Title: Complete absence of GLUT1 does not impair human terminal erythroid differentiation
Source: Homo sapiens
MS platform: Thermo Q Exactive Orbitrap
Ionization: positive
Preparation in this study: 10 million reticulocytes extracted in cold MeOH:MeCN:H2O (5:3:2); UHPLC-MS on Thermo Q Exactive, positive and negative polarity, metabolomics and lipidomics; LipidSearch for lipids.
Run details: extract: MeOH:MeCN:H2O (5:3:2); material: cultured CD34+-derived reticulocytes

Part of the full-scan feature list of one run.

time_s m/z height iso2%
32 225.2046 2.9e5 -
32 71.0738 1.2e6 -
33 85.0892 5.0e6 -
33 93.6024 3.3e6 -
33 102.1155 1.0e6 -
33 85.5909 5.8e5 -
33 79.5869 3.8e5 -
33 112.1123 6.8e6 -
33 84.0814 1.1e6 6
33 94.1041 3.9e5 -
33 72.0816 1.4e6 -
33 71.5302 3.2e5 -
34 110.0090 6.9e6 14
34 73.5325 6.5e6 -
34 82.5377 6.5e6 -
34 128.0193 4.1e6 15
34 71.0299 2.8e6 -
34 82.0144 2.6e6 13
34 168.4442 2.5e6 -
34 151.0351 2.3e6 14
34 252.1625 1.5e6 -
34 94.0456 1.3e6 -
34 83.5365 1.1e6 -
34 100.0248 1.1e6 14
34 74.5313 9.6e5 -
34 74.0330 8.8e5 -
34 111.0098 8.7e5 -
34 83.0381 8.1e5 -
34 123.0404 6.7e5 14
34 90.5075 5.1e5 -
34 132.0767 5.0e5 -
34 144.9567 4.6e5 -
34 72.0287 4.4e5 -
34 83.0394 4.3e5 -
34 115.9643 4.2e5 -
34 263.1459 4.0e5 15
34 126.5946 3.9e5 -
34 223.9886 3.5e5 30
34 241.9991 3.5e5 28
34 83.0152 3.3e5 -
